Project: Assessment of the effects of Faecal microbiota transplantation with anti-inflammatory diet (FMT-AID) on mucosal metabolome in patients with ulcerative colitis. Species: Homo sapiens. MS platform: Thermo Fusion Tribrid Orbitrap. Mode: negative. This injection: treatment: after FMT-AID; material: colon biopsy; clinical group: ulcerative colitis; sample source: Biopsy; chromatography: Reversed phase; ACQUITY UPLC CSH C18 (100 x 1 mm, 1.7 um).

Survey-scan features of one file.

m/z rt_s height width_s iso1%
554.3465 688 2.4e4 7 -
436.3012 688 2.0e4 7 -
297.1628 688 1.5e4 64 -
227.2017 688 1.5e4 9 -
337.3114 688 1.1e4 11 -
504.2711 690 4.4e4 11 -
468.3096 690 3.5e4 16 -
400.3434 690 2.9e4 9 -
508.3563 690 2.9e4 36 -
265.1567 690 2.6e4 39 -
520.3777 690 2.5e4 23 -
486.2989 690 1.9e4 9 -
812.5817 690 1.5e4 59 -
536.2087 690 1.1e4 7 -
130.9282 690 1.1e4 14 -
138.0195 690 1.0e4 21 -
856.6048 690 8.3e3 12 -
466.2940 692 8.7e4 11 23
592.3623 692 7.3e4 9 31
173.5385 692 5.5e4 48 -
283.1375 692 2.6e4 128 -
409.2723 692 1.8e4 16 -
452.2868 692 1.5e4 32 -
311.1071 692 9.8e3 44 -
445.2723 692 9.2e3 20 -
830.5927 694 7.1e4 39 -
367.2436 694 4.2e4 9 -
392.2081 694 3.3e4 50 22
608.4301 694 3.1e4 21 -
766.5401 694 2.7e4 44 -
744.5561 694 2.2e4 48 -
359.2959 694 2.0e4 14 -
276.1721 694 1.8e4 107 -
277.2174 694 1.5e4 7 -
311.1794 694 1.5e4 34 -
621.3064 694 1.5e4 39 -
439.2834 694 1.4e4 7 -
719.5352 694 1.1e4 14 -
477.2986 694 1.1e4 34 -
838.5973 694 9.6e3 14 -
199.0976 694 9.5e3 16 -
483.2729 696 7.6e4 141 -
509.2885 696 6.5e4 130 -
776.5443 696 5.7e4 34 46
267.1439 696 4.6e4 126 -
668.4569 696 4.5e4 25 41
832.6085 696 2.5e4 62 62
377.2465 696 2.3e4 117 -
269.1314 696 1.9e4 135 -
508.3413 696 1.8e4 16 -
447.2518 696 1.6e4 121 -
872.5645 696 1.4e4 60 -
530.3256 696 1.3e4 9 -
89.3973 696 8.4e3 16 -
438.2992 697 8.7e4 11 24
90.9937 697 3.5e4 55 -
626.5369 697 1.4e4 11 -
749.5831 697 1.3e4 32 -
123.0086 697 8.9e3 50 -
173.9261 699 3.8e4 12 -
309.1533 699 2.6e4 128 -
299.1603 699 1.8e4 119 -
605.4427 699 1.6e4 20 -
370.2965 699 1.4e4 7 -
489.2533 699 1.4e4 12 -
767.5434 699 1.3e4 39 -
533.2888 699 1.2e4 78 -
379.2688 699 1.2e4 75 -
557.2891 699 1.1e4 60 -
232.9319 699 1.1e4 39 -
159.0297 699 8.0e3 9 -
267.0441 699 7.8e3 11 -
568.3624 701 4.6e4 11 26
443.2478 701 3.7e4 12 -
353.1795 701 1.9e4 155 -
155.0016 701 1.5e4 157 -
610.5420 701 1.5e4 23 -
601.3264 701 1.3e4 39 -
298.2471 701 1.1e4 7 -
174.9602 701 1.1e4 23 -
138.0559 701 8.9e3 37 -
496.2682 703 9.0e4 52 27
571.2891 703 8.8e4 46 27
572.4818 703 8.3e4 30 38
597.3050 703 7.3e4 43 35
91.0131 703 3.1e4 21 -
467.2780 703 2.3e4 14 -
438.2709 703 9.8e3 60 -
170.0458 703 8.8e3 9 -
168.0302 703 8.5e3 16 -
619.2893 704 9.2e4 46 34
599.5007 704 2.9e4 32 37
530.2867 704 2.0e4 12 -
130.9279 704 1.7e4 41 -
307.1589 704 1.5e4 93 -
311.1581 704 1.4e4 21 -
510.2534 704 1.1e4 21 -
481.2570 704 1.1e4 53 -
112.9873 704 9.8e3 27 -
311.2288 704 9.4e3 21 -
